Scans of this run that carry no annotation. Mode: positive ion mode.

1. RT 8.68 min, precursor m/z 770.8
  (771.0,11%)
  (770.7,11%)
  (768.6,11%)
  (768.5,12%)
  (745.5,9%)
  (736.5,13%)
  (713.6,11%)
  (593.0,13%)
  (487.2,9%)
  (459.3,9%)
  (430.9,9%)
  (362.9,21%)
  (293.0,9%)
  (285.0,10%)
  (283.1,9%)
  (229.0,11%)
  (226.9,100%)
  (191.1,9%)
  (159.0,32%)
  (150.1,9%)
  (108.1,16%)
  (91.0,9%)

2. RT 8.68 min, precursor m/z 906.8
  (904.2,11%)
  (873.6,11%)
  (842.6,11%)
  (771.4,11%)
  (608.9,10%)
  (542.6,15%)
  (445.4,13%)
  (430.9,25%)
  (363.9,15%)
  (363.1,12%)
  (362.9,30%)
  (330.2,11%)
  (294.9,12%)
  (275.6,11%)
  (228.9,10%)
  (228.0,13%)
  (226.9,100%)
  (220.4,12%)
  (159.0,32%)
  (81.1,10%)
  (63.4,12%)
  (47.2,10%)

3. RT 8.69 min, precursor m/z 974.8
  (909.4,16%)
  (830.5,12%)
  (695.5,12%)
  (570.9,12%)
  (498.9,12%)
  (498.9,12%)
  (432.9,19%)
  (431.9,12%)
  (430.9,38%)
  (406.9,13%)
  (362.9,38%)
  (341.0,14%)
  (329.8,12%)
  (294.9,13%)
  (294.8,11%)
  (228.0,15%)
  (227.0,19%)
  (227.0,100%)
  (166.7,13%)
  (159.0,19%)
  (90.2,14%)
  (84.2,14%)

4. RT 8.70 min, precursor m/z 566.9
  (565.3,20%)
  (564.8,12%)
  (564.5,11%)
  (564.4,15%)
  (500.3,13%)
  (366.9,11%)
  (366.1,16%)
  (291.2,11%)
  (270.9,14%)
  (230.9,12%)
  (228.0,17%)
  (227.0,57%)
  (202.2,13%)
  (172.2,11%)
  (164.9,13%)
  (159.0,100%)
  (124.2,17%)
  (107.9,11%)
  (91.0,13%)
  (87.6,16%)
  (79.3,14%)
  (73.9,13%)

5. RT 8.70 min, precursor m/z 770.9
  (770.6,13%)
  (736.5,11%)
  (736.5,12%)
  (728.8,11%)
  (717.8,14%)
  (666.5,12%)
  (633.3,12%)
  (424.8,10%)
  (362.9,33%)
  (294.9,11%)
  (294.9,15%)
  (263.1,13%)
  (228.0,14%)
  (227.0,100%)
  (162.1,10%)
  (160.0,11%)
  (159.0,41%)
  (153.8,12%)
  (136.0,13%)
  (129.0,11%)
  (102.0,11%)
  (75.0,12%)

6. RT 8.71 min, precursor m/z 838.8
  (835.5,6%)
  (811.8,7%)
  (666.6,6%)
  (583.4,7%)
  (528.4,6%)
  (516.8,6%)
  (476.3,7%)
  (430.9,7%)
  (414.3,6%)
  (362.9,14%)
  (263.2,7%)
  (227.9,6%)
  (226.9,100%)
  (166.1,6%)
  (161.0,7%)
  (160.0,7%)
  (159.0,6%)
  (159.0,13%)
  (113.9,6%)
  (111.0,6%)
  (101.7,7%)
  (79.5,7%)

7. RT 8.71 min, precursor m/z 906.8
  (905.3,13%)
  (902.6,14%)
  (887.2,12%)
  (728.8,10%)
  (714.4,10%)
  (605.5,13%)
  (441.3,9%)
  (430.9,27%)
  (416.9,9%)
  (363.9,17%)
  (362.9,31%)
  (315.2,10%)
  (293.1,9%)
  (229.0,14%)
  (227.0,100%)
  (218.9,9%)
  (208.0,11%)
  (165.6,11%)
  (159.0,12%)
  (91.0,12%)
  (68.5,9%)
  (50.4,9%)

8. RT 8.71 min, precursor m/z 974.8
  (974.8,13%)
  (914.7,13%)
  (839.7,12%)
  (718.3,12%)
  (705.7,21%)
  (705.5,14%)
  (669.2,14%)
  (499.9,13%)
  (498.9,21%)
  (459.2,12%)
  (431.9,15%)
  (430.9,20%)
  (370.2,13%)
  (362.9,54%)
  (321.2,12%)
  (301.2,12%)
  (294.9,21%)
  (228.9,17%)
  (226.9,100%)
  (159.0,37%)
  (63.1,14%)
  (48.3,15%)

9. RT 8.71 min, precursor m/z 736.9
  (736.8,41%)
  (736.5,21%)
  (734.5,48%)
  (733.5,49%)
  (708.3,23%)
  (706.4,21%)
  (640.8,22%)
  (522.8,25%)
  (430.9,25%)
  (399.2,31%)
  (362.9,38%)
  (301.1,28%)
  (298.9,24%)
  (294.9,22%)
  (291.3,20%)
  (276.1,22%)
  (228.0,24%)
  (227.0,100%)
  (189.1,25%)
  (159.0,26%)
  (142.8,24%)
  (67.7,22%)

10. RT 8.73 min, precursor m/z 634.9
  (632.9,46%)
  (632.6,14%)
  (632.4,46%)
  (631.4,15%)
  (626.4,18%)
  (615.1,15%)
  (611.5,11%)
  (603.4,12%)
  (571.5,12%)
  (568.4,12%)
  (534.4,13%)
  (520.8,11%)
  (303.1,11%)
  (301.2,11%)
  (294.9,12%)
  (229.0,11%)
  (227.0,100%)
  (159.9,15%)
  (159.0,67%)
  (139.3,11%)
  (121.8,13%)
  (72.9,11%)

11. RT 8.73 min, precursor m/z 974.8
  (819.2,11%)
  (728.6,8%)
  (638.9,8%)
  (537.2,8%)
  (462.8,12%)
  (431.9,8%)
  (430.9,17%)
  (364.9,14%)
  (362.9,35%)
  (295.9,11%)
  (294.9,8%)
  (228.0,12%)
  (227.0,100%)
  (208.6,8%)
  (181.4,9%)
  (166.3,8%)
  (160.0,9%)
  (159.0,9%)
  (159.0,18%)
  (155.4,9%)
  (115.7,9%)
  (102.4,8%)

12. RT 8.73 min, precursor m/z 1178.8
  (848.2,34%)
  (847.2,38%)
  (846.9,33%)
  (779.1,36%)
  (770.9,36%)
  (744.7,32%)
  (606.4,31%)
  (582.9,35%)
  (569.2,31%)
  (532.4,32%)
  (518.3,29%)
  (498.9,51%)
  (476.3,37%)
  (431.9,29%)
  (430.9,49%)
  (362.9,100%)
  (294.9,31%)
  (227.0,90%)
  (224.1,29%)
  (163.3,33%)
  (159.0,72%)
  (77.3,29%)

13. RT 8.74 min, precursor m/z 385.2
  (385.3,75%)
  (385.2,19%)
  (383.3,71%)
  (383.2,56%)
  (341.2,100%)
  (324.3,83%)
  (264.8,10%)
  (237.2,94%)
  (221.1,85%)
  (185.0,71%)
  (183.1,96%)
  (123.1,79%)

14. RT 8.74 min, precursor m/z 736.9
  (734.6,53%)
  (733.5,34%)
  (725.2,23%)
  (695.5,27%)
  (642.4,22%)
  (467.8,23%)
  (442.8,23%)
  (395.9,27%)
  (379.9,30%)
  (347.2,22%)
  (337.9,23%)
  (318.0,22%)
  (298.9,24%)
  (228.0,39%)
  (227.0,100%)
  (222.9,22%)
  (215.4,22%)
  (169.7,29%)
  (159.0,59%)
  (150.2,22%)
  (135.0,23%)
  (73.1,26%)

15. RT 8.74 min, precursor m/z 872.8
  (749.4,34%)
  (670.6,33%)
  (660.6,34%)
  (566.9,42%)
  (555.5,42%)
  (545.4,34%)
  (542.9,33%)
  (542.8,44%)
  (465.2,35%)
  (399.2,36%)
  (385.3,35%)
  (369.2,33%)
  (365.9,42%)
  (353.8,41%)
  (345.1,40%)
  (291.1,73%)
  (275.0,38%)
  (257.0,38%)
  (227.0,100%)
  (159.0,78%)
  (139.5,39%)
  (103.5,42%)

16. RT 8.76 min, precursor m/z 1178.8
  (935.4,22%)
  (843.6,24%)
  (836.4,23%)
  (711.1,28%)
  (635.9,25%)
  (634.9,30%)
  (573.2,25%)
  (566.9,51%)
  (434.3,25%)
  (430.9,45%)
  (414.0,30%)
  (362.9,33%)
  (325.1,25%)
  (300.1,26%)
  (294.9,21%)
  (269.0,23%)
  (228.0,23%)
  (227.0,100%)
  (216.9,21%)
  (187.0,28%)
  (159.0,62%)
  (89.6,21%)

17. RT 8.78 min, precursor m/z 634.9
  (634.7,11%)
  (632.9,28%)
  (632.4,53%)
  (569.4,12%)
  (540.9,11%)
  (437.8,13%)
  (415.4,13%)
  (369.3,10%)
  (346.3,11%)
  (312.9,11%)
  (305.2,12%)
  (267.1,11%)
  (230.9,14%)
  (228.0,15%)
  (227.0,100%)
  (161.0,10%)
  (159.0,33%)
  (110.0,15%)
  (101.4,10%)
  (69.0,13%)
  (61.0,12%)
  (45.2,11%)

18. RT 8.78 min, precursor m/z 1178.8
  (1131.5,30%)
  (928.8,35%)
  (894.8,35%)
  (851.3,33%)
  (839.2,32%)
  (838.8,35%)
  (741.3,33%)
  (702.9,40%)
  (611.9,29%)
  (566.9,46%)
  (500.9,31%)
  (498.9,53%)
  (498.9,49%)
  (430.9,32%)
  (379.9,29%)
  (363.0,38%)
  (362.9,79%)
  (298.9,44%)
  (287.0,30%)
  (240.1,30%)
  (227.0,100%)
  (159.0,31%)

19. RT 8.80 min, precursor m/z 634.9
  (632.9,20%)
  (632.4,44%)
  (621.4,15%)
  (611.4,12%)
  (609.4,11%)
  (607.4,11%)
  (599.4,16%)
  (598.4,12%)
  (577.3,10%)
  (502.3,10%)
  (417.3,12%)
  (269.9,12%)
  (241.1,11%)
  (228.0,11%)
  (227.3,11%)
  (227.2,10%)
  (227.0,100%)
  (222.9,11%)
  (183.8,11%)
  (159.0,50%)
  (140.1,10%)
  (91.0,10%)

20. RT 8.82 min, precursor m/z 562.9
  (562.9,20%)
  (562.9,41%)
  (561.4,38%)
  (561.3,21%)
  (529.3,21%)
  (448.4,17%)
  (422.8,17%)
  (405.2,20%)
  (387.2,18%)
  (333.3,24%)
  (291.0,15%)
  (227.0,21%)
  (227.0,48%)
  (225.3,23%)
  (215.1,17%)
  (199.1,16%)
  (163.1,27%)
  (159.0,100%)
  (151.6,19%)
  (127.0,22%)
  (123.1,21%)
  (49.4,21%)

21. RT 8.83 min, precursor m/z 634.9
  (633.2,14%)
  (632.9,55%)
  (632.5,13%)
  (632.4,24%)
  (615.9,13%)
  (604.0,13%)
  (600.4,15%)
  (517.2,12%)
  (387.4,15%)
  (359.9,12%)
  (283.3,12%)
  (277.1,14%)
  (266.9,12%)
  (228.0,20%)
  (226.9,100%)
  (226.8,12%)
  (212.0,13%)
  (185.9,19%)
  (159.0,25%)
  (155.8,14%)
  (99.9,12%)
  (45.2,14%)

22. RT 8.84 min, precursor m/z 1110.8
  (1034.0,24%)
  (1020.9,25%)
  (875.8,22%)
  (763.2,23%)
  (732.9,22%)
  (597.3,29%)
  (589.3,22%)
  (566.9,40%)
  (499.9,29%)
  (498.9,35%)
  (430.9,76%)
  (417.0,22%)
  (401.2,22%)
  (382.3,22%)
  (362.9,71%)
  (323.3,23%)
  (294.9,37%)
  (283.0,24%)
  (257.0,22%)
  (227.0,100%)
  (159.0,28%)
  (57.6,24%)

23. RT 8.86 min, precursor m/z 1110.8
  (1107.0,17%)
  (634.9,16%)
  (567.5,25%)
  (566.9,15%)
  (510.2,17%)
  (499.9,15%)
  (498.9,48%)
  (497.1,16%)
  (447.4,17%)
  (439.2,19%)
  (432.9,17%)
  (430.9,43%)
  (415.3,16%)
  (362.9,46%)
  (359.2,32%)
  (260.9,19%)
  (227.0,16%)
  (227.0,100%)
  (224.7,22%)
  (210.9,17%)
  (186.1,19%)
  (77.2,16%)

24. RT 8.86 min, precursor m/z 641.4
  (641.6,38%)
  (641.5,21%)
  (641.4,100%)
  (639.8,31%)
  (639.4,41%)
  (603.4,25%)
  (574.8,23%)
  (513.4,22%)
  (402.8,23%)
  (371.2,25%)
  (365.2,21%)
  (353.9,21%)
  (344.9,32%)
  (334.3,22%)
  (312.2,24%)
  (311.3,24%)
  (283.3,30%)
  (227.0,50%)
  (179.0,25%)
  (159.0,27%)
  (121.1,22%)
  (115.1,22%)

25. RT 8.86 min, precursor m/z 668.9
  (668.8,19%)
  (667.2,19%)
  (666.4,22%)
  (654.9,30%)
  (648.4,18%)
  (648.1,18%)
  (644.8,25%)
  (632.1,25%)
  (601.3,19%)
  (583.6,19%)
  (362.9,21%)
  (359.2,22%)
  (329.3,20%)
  (327.2,23%)
  (317.1,18%)
  (283.3,19%)
  (264.9,21%)
  (231.0,25%)
  (227.0,18%)
  (227.0,100%)
  (159.0,31%)
  (151.1,19%)

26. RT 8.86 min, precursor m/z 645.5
  (645.6,62%)
  (645.5,91%)
  (645.4,63%)
  (643.8,46%)
  (643.5,43%)
  (643.4,46%)
  (642.9,100%)
  (642.4,53%)
  (641.9,97%)
  (618.4,47%)
  (601.0,64%)
  (587.4,62%)
  (448.9,43%)
  (441.3,48%)
  (379.2,55%)
  (371.2,68%)
  (320.1,46%)
  (306.9,57%)
  (249.3,65%)
  (227.0,98%)
  (159.1,60%)
  (113.1,53%)

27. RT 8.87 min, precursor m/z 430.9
  (431.2,13%)
  (429.3,7%)
  (429.2,10%)
  (402.8,10%)
  (372.2,9%)
  (371.3,14%)
  (367.1,12%)
  (334.5,13%)
  (311.3,12%)
  (305.8,9%)
  (229.1,19%)
  (227.8,5%)
  (226.9,28%)
  (184.9,17%)
  (160.0,13%)
  (159.0,11%)
  (159.0,100%)
  (158.2,8%)
  (148.1,15%)
  (135.0,11%)
  (92.0,19%)
  (91.0,19%)

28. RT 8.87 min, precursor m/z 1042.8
  (1040.9,11%)
  (934.0,11%)
  (784.2,12%)
  (694.8,14%)
  (633.5,11%)
  (624.8,11%)
  (608.9,12%)
  (567.9,16%)
  (509.2,11%)
  (498.9,18%)
  (430.9,27%)
  (420.9,13%)
  (362.9,27%)
  (287.4,15%)
  (229.0,14%)
  (227.2,13%)
  (227.0,100%)
  (170.5,12%)
  (164.3,12%)
  (159.0,21%)
  (144.5,11%)
  (137.1,13%)

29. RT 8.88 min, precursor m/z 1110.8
  (945.7,18%)
  (823.3,18%)
  (803.8,20%)
  (705.2,18%)
  (566.9,32%)
  (474.9,21%)
  (452.8,19%)
  (430.9,45%)
  (388.9,20%)
  (362.9,30%)
  (296.9,22%)
  (294.9,22%)
  (279.1,17%)
  (255.2,20%)
  (242.9,17%)
  (227.0,20%)
  (227.0,100%)
  (174.9,23%)
  (159.0,32%)
  (105.1,21%)
  (70.5,24%)
  (61.5,19%)

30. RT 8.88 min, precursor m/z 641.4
  (641.5,42%)
  (641.4,100%)
  (638.8,26%)
  (638.4,28%)
  (623.1,35%)
  (600.0,24%)
  (442.3,25%)
  (437.9,25%)
  (425.2,26%)
  (405.2,25%)
  (319.2,25%)
  (305.2,27%)
  (283.3,42%)
  (277.2,26%)
  (230.1,26%)
  (226.9,38%)
  (226.5,25%)
  (184.5,27%)
  (182.1,25%)
  (147.1,26%)
  (119.1,25%)
  (98.1,28%)

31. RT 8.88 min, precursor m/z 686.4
  (686.8,58%)
  (686.6,100%)
  (686.4,98%)
  (684.7,53%)
  (683.5,51%)
  (682.8,58%)
  (682.6,53%)
  (619.5,49%)
  (442.8,60%)
  (394.3,58%)
  (371.2,64%)
  (369.2,62%)
  (361.2,53%)
  (303.9,52%)
  (285.2,58%)
  (249.1,51%)
  (227.0,93%)
  (186.5,48%)
  (166.1,69%)
  (159.0,70%)
  (119.1,48%)
  (106.4,70%)

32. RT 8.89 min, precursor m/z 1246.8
  (1056.6,20%)
  (1013.6,19%)
  (886.7,26%)
  (702.9,29%)
  (699.9,19%)
  (693.8,20%)
  (691.6,20%)
  (678.5,19%)
  (673.7,21%)
  (634.9,20%)
  (566.9,19%)
  (498.9,35%)
  (430.9,100%)
  (372.2,19%)
  (363.0,24%)
  (362.9,39%)
  (243.9,24%)
  (228.0,41%)
  (227.0,34%)
  (162.9,26%)
  (153.2,20%)
  (150.4,19%)

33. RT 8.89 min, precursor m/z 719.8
  (717.7,39%)
  (717.5,33%)
  (716.5,37%)
  (714.4,43%)
  (701.1,51%)
  (696.9,41%)
  (665.6,36%)
  (506.4,39%)
  (465.3,39%)
  (445.4,31%)
  (398.9,33%)
  (390.3,42%)
  (366.9,39%)
  (341.1,31%)
  (332.9,30%)
  (244.9,33%)
  (227.0,98%)
  (162.9,45%)
  (159.0,100%)
  (135.1,49%)
  (97.1,39%)
  (83.9,30%)

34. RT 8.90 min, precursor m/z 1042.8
  (881.1,10%)
  (685.4,14%)
  (628.8,10%)
  (498.9,16%)
  (465.2,11%)
  (430.9,40%)
  (413.1,13%)
  (397.3,10%)
  (363.9,9%)
  (363.0,10%)
  (362.9,46%)
  (345.1,10%)
  (234.2,13%)
  (229.0,10%)
  (227.0,100%)
  (216.9,12%)
  (195.0,11%)
  (159.0,21%)
  (155.2,10%)
  (127.1,10%)
  (95.9,13%)
  (79.5,12%)

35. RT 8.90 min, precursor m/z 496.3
  (496.3,25%)
  (494.6,19%)
  (493.3,17%)
  (469.5,15%)
  (444.3,19%)
  (429.8,20%)
  (337.8,28%)
  (318.8,22%)
  (313.1,16%)
  (307.2,19%)
  (301.4,15%)
  (227.0,45%)
  (225.1,23%)
  (224.7,33%)
  (223.0,23%)
  (161.3,13%)
  (159.0,100%)
  (133.0,27%)
  (99.0,13%)
  (99.0,13%)
  (91.0,27%)
  (54.4,14%)

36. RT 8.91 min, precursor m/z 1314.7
  (1023.0,51%)
  (973.7,45%)
  (926.2,64%)
  (838.9,46%)
  (827.2,51%)
  (816.7,65%)
  (687.5,51%)
  (634.9,51%)
  (498.9,65%)
  (492.2,57%)
  (470.1,51%)
  (465.2,44%)
  (451.9,64%)
  (437.3,59%)
  (430.9,75%)
  (377.1,45%)
  (362.9,64%)
  (329.3,51%)
  (313.1,46%)
  (294.9,51%)
  (227.0,100%)
  (200.9,57%)

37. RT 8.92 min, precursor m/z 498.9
  (497.3,11%)
  (496.8,15%)
  (496.3,13%)
  (488.3,14%)
  (443.3,14%)
  (443.3,18%)
  (431.3,14%)
  (392.2,16%)
  (387.2,13%)
  (317.9,13%)
  (235.3,11%)
  (229.7,12%)
  (227.0,45%)
  (184.9,13%)
  (162.9,15%)
  (159.0,100%)
  (150.5,13%)
  (94.0,22%)
  (91.0,20%)
  (62.1,16%)
  (45.9,13%)
  (45.2,13%)

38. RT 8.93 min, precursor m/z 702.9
  (701.0,8%)
  (700.9,7%)
  (700.5,10%)
  (699.4,7%)
  (697.4,7%)
  (667.4,6%)
  (463.3,7%)
  (430.9,9%)
  (375.3,7%)
  (371.2,7%)
  (362.9,10%)
  (298.9,6%)
  (256.7,6%)
  (227.0,100%)
  (216.9,11%)
  (213.1,7%)
  (159.0,40%)
  (118.6,6%)
  (110.5,6%)
  (91.0,7%)
  (83.9,6%)
  (70.7,6%)

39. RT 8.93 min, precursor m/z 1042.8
  (1040.0,14%)
  (970.7,14%)
  (824.8,16%)
  (702.9,15%)
  (695.9,13%)
  (566.9,15%)
  (524.8,14%)
  (495.1,13%)
  (465.2,13%)
  (432.9,14%)
  (431.9,14%)
  (430.9,28%)
  (371.2,27%)
  (362.9,15%)
  (294.9,23%)
  (291.2,15%)
  (228.0,13%)
  (227.0,100%)
  (159.0,21%)
  (142.0,16%)
  (53.0,13%)
  (51.8,17%)

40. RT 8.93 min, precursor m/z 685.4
  (685.4,100%)
  (683.6,89%)
  (667.5,27%)
  (665.6,28%)
  (640.9,23%)
  (597.5,25%)
  (584.5,24%)
  (556.8,29%)
  (545.1,23%)
  (489.4,29%)
  (444.4,22%)
  (387.3,22%)
  (370.9,29%)
  (370.8,25%)
  (344.9,25%)
  (334.9,24%)
  (334.1,26%)
  (280.0,22%)
  (240.1,26%)
  (239.0,34%)
  (228.0,27%)
  (214.9,25%)

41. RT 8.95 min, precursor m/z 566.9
  (567.3,24%)
  (536.8,17%)
  (525.4,19%)
  (511.8,17%)
  (477.2,17%)
  (453.2,21%)
  (366.9,27%)
  (366.9,19%)
  (362.9,21%)
  (298.9,28%)
  (294.9,20%)
  (230.9,17%)
  (227.9,26%)
  (226.9,89%)
  (216.9,24%)
  (205.2,30%)
  (183.8,19%)
  (162.9,18%)
  (160.0,19%)
  (159.0,100%)
  (93.9,22%)
  (91.0,21%)

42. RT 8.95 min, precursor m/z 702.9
  (702.8,11%)
  (702.5,13%)
  (700.5,11%)
  (699.6,25%)
  (699.5,12%)
  (682.8,10%)
  (678.4,15%)
  (648.1,12%)
  (638.5,11%)
  (447.9,11%)
  (368.5,10%)
  (362.9,13%)
  (298.9,12%)
  (263.1,12%)
  (227.0,100%)
  (191.4,11%)
  (160.0,19%)
  (159.0,65%)
  (129.5,12%)
  (91.0,12%)
  (71.7,12%)
  (62.7,10%)

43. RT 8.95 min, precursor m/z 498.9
  (496.9,13%)
  (485.4,15%)
  (442.9,12%)
  (371.2,13%)
  (357.2,13%)
  (325.1,14%)
  (243.1,20%)
  (230.9,12%)
  (230.9,15%)
  (228.0,13%)
  (226.9,24%)
  (184.9,13%)
  (159.0,16%)
  (159.0,100%)
  (152.5,17%)
  (133.1,13%)
  (133.0,14%)
  (130.0,23%)
  (91.0,16%)
  (75.8,12%)
  (75.7,15%)
  (72.9,15%)

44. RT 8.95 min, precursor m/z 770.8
  (770.7,8%)
  (768.7,7%)
  (768.5,8%)
  (565.4,8%)
  (564.3,7%)
  (474.3,7%)
  (449.4,6%)
  (446.4,6%)
  (430.9,9%)
  (388.8,7%)
  (364.9,8%)
  (362.9,14%)
  (295.9,7%)
  (294.9,10%)
  (293.2,9%)
  (229.0,7%)
  (227.0,100%)
  (226.8,8%)
  (226.7,7%)
  (159.0,26%)
  (152.6,9%)
  (69.9,7%)

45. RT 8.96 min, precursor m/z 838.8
  (838.6,11%)
  (836.9,11%)
  (558.3,10%)
  (445.3,9%)
  (430.9,43%)
  (380.9,10%)
  (363.9,9%)
  (362.9,32%)
  (336.9,10%)
  (309.1,12%)
  (294.9,14%)
  (228.0,17%)
  (227.0,100%)
  (226.9,12%)
  (221.2,12%)
  (159.0,30%)
  (119.1,10%)
  (110.1,11%)
  (107.5,12%)
  (96.1,10%)
  (93.0,10%)
  (47.5,11%)

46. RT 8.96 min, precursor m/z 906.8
  (903.1,12%)
  (690.9,13%)
  (664.9,12%)
  (601.5,10%)
  (545.4,10%)
  (492.8,10%)
  (430.9,51%)
  (362.9,34%)
  (315.3,16%)
  (294.9,18%)
  (271.0,10%)
  (242.9,14%)
  (230.9,9%)
  (227.9,18%)
  (227.0,100%)
  (203.0,11%)
  (159.0,13%)
  (158.8,11%)
  (158.4,10%)
  (128.7,13%)
  (91.0,9%)
  (72.7,14%)

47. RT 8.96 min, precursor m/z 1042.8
  (700.5,16%)
  (633.8,18%)
  (592.0,18%)
  (566.9,19%)
  (566.9,21%)
  (503.4,20%)
  (498.9,21%)
  (488.9,18%)
  (434.9,18%)
  (431.9,18%)
  (430.9,46%)
  (427.2,16%)
  (405.2,17%)
  (363.1,17%)
  (362.9,29%)
  (347.3,22%)
  (294.9,24%)
  (291.0,18%)
  (227.0,100%)
  (216.9,18%)
  (159.0,20%)
  (97.9,17%)

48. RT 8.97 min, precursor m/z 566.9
  (566.7,12%)
  (564.9,17%)
  (564.4,11%)
  (564.4,14%)
  (532.9,12%)
  (507.3,12%)
  (389.3,14%)
  (294.9,11%)
  (267.0,10%)
  (229.6,10%)
  (228.0,14%)
  (226.9,94%)
  (223.8,10%)
  (168.6,15%)
  (160.0,13%)
  (159.9,11%)
  (159.0,100%)
  (151.2,12%)
  (103.7,14%)
  (83.2,13%)
  (74.8,11%)
  (46.6,18%)

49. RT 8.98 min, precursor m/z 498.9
  (497.3,22%)
  (496.9,24%)
  (431.3,25%)
  (411.2,24%)
  (320.9,25%)
  (239.2,18%)
  (230.9,50%)
  (227.0,18%)
  (227.0,44%)
  (184.9,21%)
  (184.9,21%)
  (181.0,22%)
  (160.3,28%)
  (159.0,100%)
  (154.1,19%)
  (144.9,24%)
  (128.3,24%)
  (125.8,22%)
  (111.2,25%)
  (106.6,19%)
  (91.0,25%)
  (64.8,30%)

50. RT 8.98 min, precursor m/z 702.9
  (700.5,15%)
  (671.5,13%)
  (639.4,12%)
  (532.5,12%)
  (379.8,12%)
  (362.9,22%)
  (320.8,11%)
  (314.5,11%)
  (303.1,14%)
  (294.9,22%)
  (284.0,12%)
  (227.0,100%)
  (221.0,16%)
  (218.9,11%)
  (160.0,12%)
  (159.0,59%)
  (138.8,12%)
  (137.2,12%)
  (134.1,12%)
  (133.0,12%)
  (121.1,12%)
  (91.0,23%)

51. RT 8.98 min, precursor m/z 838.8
  (838.6,8%)
  (836.9,7%)
  (641.9,6%)
  (634.9,6%)
  (566.9,6%)
  (548.2,7%)
  (507.2,5%)
  (504.2,6%)
  (498.9,14%)
  (493.4,6%)
  (431.9,6%)
  (430.9,7%)
  (363.0,7%)
  (362.9,16%)
  (304.2,7%)
  (228.0,6%)
  (227.0,100%)
  (202.9,6%)
  (163.1,6%)
  (162.9,6%)
  (159.0,15%)
  (127.7,6%)

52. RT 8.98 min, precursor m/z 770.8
  (768.6,9%)
  (768.0,10%)
  (767.7,11%)
  (750.8,8%)
  (719.7,8%)
  (688.1,9%)
  (646.4,9%)
  (576.9,8%)
  (443.2,11%)
  (435.2,9%)
  (431.0,10%)
  (362.9,20%)
  (309.1,8%)
  (227.0,100%)
  (226.6,10%)
  (226.0,8%)
  (192.1,9%)
  (162.0,7%)
  (160.0,9%)
  (159.0,21%)
  (131.3,8%)
  (96.1,10%)

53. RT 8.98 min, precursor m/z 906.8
  (866.3,9%)
  (661.1,9%)
  (571.9,11%)
  (570.8,10%)
  (432.9,11%)
  (431.9,12%)
  (430.9,40%)
  (411.3,9%)
  (393.2,9%)
  (363.9,15%)
  (362.9,32%)
  (299.0,10%)
  (294.9,10%)
  (271.2,11%)
  (228.0,12%)
  (227.0,100%)
  (226.9,10%)
  (192.8,9%)
  (159.0,30%)
  (113.6,11%)
  (68.2,10%)
  (46.6,9%)

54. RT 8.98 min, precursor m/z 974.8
  (707.4,9%)
  (692.8,9%)
  (663.5,8%)
  (589.5,9%)
  (499.9,9%)
  (498.9,16%)
  (461.2,9%)
  (432.9,9%)
  (431.0,9%)
  (430.9,47%)
  (365.0,9%)
  (362.9,27%)
  (362.4,10%)
  (295.0,9%)
  (281.9,8%)
  (260.6,8%)
  (229.0,11%)
  (227.0,100%)
  (225.6,8%)
  (160.0,10%)
  (159.0,21%)
  (100.6,8%)

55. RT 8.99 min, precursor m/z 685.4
  (685.7,17%)
  (685.4,100%)
  (683.7,18%)
  (683.5,21%)
  (680.9,18%)
  (643.8,15%)
  (620.5,15%)
  (587.5,16%)
  (581.1,19%)
  (447.2,15%)
  (402.8,16%)
  (360.0,17%)
  (312.9,17%)
  (305.2,19%)
  (287.9,17%)
  (267.1,18%)
  (237.1,18%)
  (227.0,36%)
  (221.1,17%)
  (217.0,16%)
  (167.1,22%)
  (159.0,21%)

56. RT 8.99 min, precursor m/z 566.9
  (505.3,17%)
  (481.3,26%)
  (377.2,23%)
  (362.9,22%)
  (316.2,21%)
  (252.9,19%)
  (237.1,17%)
  (227.0,20%)
  (227.0,100%)
  (184.9,22%)
  (184.9,16%)
  (181.0,17%)
  (163.1,23%)
  (162.9,29%)
  (159.4,16%)
  (159.0,17%)
  (159.0,79%)
  (135.1,16%)
  (108.9,21%)
  (104.3,17%)
  (91.0,20%)
  (75.4,24%)

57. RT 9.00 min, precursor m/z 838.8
  (838.7,9%)
  (838.6,7%)
  (767.4,7%)
  (526.8,6%)
  (431.9,8%)
  (430.9,15%)
  (429.3,6%)
  (363.9,6%)
  (362.9,36%)
  (347.9,6%)
  (345.1,7%)
  (299.9,6%)
  (294.9,11%)
  (234.1,6%)
  (228.0,7%)
  (227.0,100%)
  (226.4,8%)
  (219.2,8%)
  (182.2,6%)
  (160.0,7%)
  (159.0,25%)
  (91.0,7%)

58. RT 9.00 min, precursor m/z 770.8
  (767.7,14%)
  (751.2,12%)
  (710.6,11%)
  (537.1,12%)
  (493.4,11%)
  (452.8,12%)
  (430.9,11%)
  (430.9,17%)
  (429.2,10%)
  (413.3,15%)
  (402.9,12%)
  (362.9,26%)
  (264.1,10%)
  (229.0,11%)
  (227.0,100%)
  (214.1,11%)
  (179.1,11%)
  (159.0,61%)
  (158.9,14%)
  (70.4,10%)
  (60.8,12%)
  (57.0,11%)

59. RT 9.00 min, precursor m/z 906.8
  (903.6,11%)
  (769.7,7%)
  (540.9,9%)
  (493.9,7%)
  (474.9,7%)
  (440.2,8%)
  (430.9,22%)
  (362.9,30%)
  (295.0,13%)
  (289.1,7%)
  (273.2,7%)
  (271.0,8%)
  (253.5,8%)
  (227.0,7%)
  (227.0,100%)
  (225.6,9%)
  (215.9,7%)
  (197.0,8%)
  (177.0,10%)
  (159.0,13%)
  (97.1,9%)
  (50.6,7%)

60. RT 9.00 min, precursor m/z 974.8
  (600.4,7%)
  (566.9,10%)
  (498.9,8%)
  (460.9,7%)
  (434.9,8%)
  (430.9,35%)
  (384.2,7%)
  (364.9,10%)
  (363.9,7%)
  (362.9,25%)
  (359.1,7%)
  (294.9,11%)
  (264.7,7%)
  (229.0,7%)
  (227.0,100%)
  (176.9,8%)
  (159.0,19%)
  (150.7,7%)
  (143.4,7%)
  (107.3,10%)
  (83.7,10%)
  (56.2,7%)

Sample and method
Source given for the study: Actinomyces
Acquired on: maXis
Data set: ICBG Stuffs Upload
